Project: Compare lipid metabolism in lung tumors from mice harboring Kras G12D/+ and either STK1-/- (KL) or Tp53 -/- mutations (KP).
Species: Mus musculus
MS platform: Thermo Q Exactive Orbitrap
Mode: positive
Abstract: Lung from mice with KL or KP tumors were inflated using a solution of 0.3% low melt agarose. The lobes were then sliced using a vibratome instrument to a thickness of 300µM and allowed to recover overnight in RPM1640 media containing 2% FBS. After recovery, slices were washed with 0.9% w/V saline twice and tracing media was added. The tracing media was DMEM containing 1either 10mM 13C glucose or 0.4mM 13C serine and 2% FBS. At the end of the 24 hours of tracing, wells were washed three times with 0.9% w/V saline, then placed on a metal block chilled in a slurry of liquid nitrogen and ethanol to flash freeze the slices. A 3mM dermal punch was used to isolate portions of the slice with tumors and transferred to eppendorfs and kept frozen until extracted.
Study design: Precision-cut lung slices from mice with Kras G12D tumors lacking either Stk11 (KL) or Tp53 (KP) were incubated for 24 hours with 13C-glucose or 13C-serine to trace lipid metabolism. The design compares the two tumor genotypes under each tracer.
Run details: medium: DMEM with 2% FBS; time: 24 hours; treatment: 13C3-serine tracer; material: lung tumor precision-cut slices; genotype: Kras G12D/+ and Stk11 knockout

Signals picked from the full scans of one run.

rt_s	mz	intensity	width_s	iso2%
655	533.355	6.4e5	4	-
655	728.511	3.3e6	3	-
655	763.521	2.9e6	15	-
655	924.800	2.5e6	8	-
655	1244.784	2.2e6	5	33
655	566.417	1.8e6	5	-
655	1249.738	1.7e6	4	28
655	931.841	1.1e6	9	-
655	775.714	6.3e5	11	-
656	758.532	2.3e6	5	16
656	927.810	1.9e6	8	-
656	932.844	1.1e6	5	-
656	929.836	9.7e5	9	-
656	791.686	8.1e5	8	-
656	881.584	6.2e5	5	-
656	1380.986	6.0e5	5	-
656	862.551	4.6e6	11	-
656	821.532	4.0e6	4	-
656	752.542	3.5e6	5	-
656	753.544	3.1e6	7	-
656	796.547	3.1e6	5	-
656	735.516	2.3e6	5	-
656	1024.677	1.4e6	5	31
656	520.508	7.2e5	6	-
657	757.574	2.9e6	5	-
657	731.520	2.4e6	5	-
657	925.804	1.6e6	8	-
657	904.814	1.3e6	8	-
657	864.559	1.3e6	4	-
657	886.821	7.8e5	7	-
657	740.522	6.0e5	5	-
657	776.522	5.4e6	5	14
657	1546.052	2.9e6	4	-
657	1569.043	1.6e6	5	-
657	928.833	1.2e6	12	-
657	1592.040	1.0e6	4	-
657	824.579	6.8e5	6	-
658	714.505	4.0e6	5	-
658	1570.056	3.5e6	4	58
658	713.510	3.4e6	6	-
658	819.514	2.9e6	5	-
658	834.527	2.6e6	9	-
658	749.531	2.3e6	4	15
658	1594.056	2.0e6	4	45
658	1499.031	1.4e6	5	-
658	863.554	1.3e6	12	-
658	1523.028	1.2e6	4	80
658	1522.049	1.2e6	5	-
658	1658.071	1.0e6	6	41
658	1563.081	8.6e5	3	-
658	734.569	2.1e6	13	-
658	828.558	1.6e6	6	-
658	754.547	1.1e6	8	-
658	926.807	8.1e5	7	-
658	1587.083	8.1e5	4	61
659	748.547	5.5e6	12	25
659	705.553	2.4e6	5	-
659	826.537	7.5e5	4	-
659	1475.031	7.3e6	4	42
659	811.531	4.1e6	6	-
659	928.590	2.1e6	6	-
659	719.568	1.6e6	8	-
659	1666.076	6.8e5	2	-
660	1451.031	7.8e6	5	44
660	637.518	1.7e6	9	-
660	914.574	1.6e6	5	-
660	1428.028	8.7e5	4	-
660	829.562	7.3e5	6	-
660	1425.015	3.7e6	6	-
660	890.574	2.9e6	5	17
660	1449.015	1.3e6	5	-
660	911.564	1.1e6	7	-
660	866.574	1.0e6	5	-
660	1642.077	9.2e5	5	60
660	1404.005	7.0e5	2	-
661	891.534	1.6e6	4	-
661	1406.020	1.6e6	4	51
661	1548.059	1.4e6	6	-
661	808.547	1.0e6	5	-
661	716.462	8.0e5	5	-
661	849.547	7.8e5	3	-
661	897.547	7.2e5	6	-
661	613.518	4.5e6	9	8
661	873.546	2.3e6	3	-
661	1430.020	1.9e6	4	34
661	1380.006	9.2e5	2	-
661	1458.037	6.8e5	4	-
661	1715.104	6.4e5	3	-
661	784.548	6.2e5	9	-
662	867.535	9.8e5	4	-
662	837.641	8.0e5	4	-
662	720.572	7.0e5	7	-
662	855.652	5.8e6	5	11
662	862.579	3.4e6	4	-
662	821.552	2.6e6	5	-
662	561.523	1.7e6	5	-
662	1496.042	1.4e6	4	-
662	1524.055	1.1e6	3	-
662	512.503	8.8e5	10	-
662	758.568	7.1e5	9	-
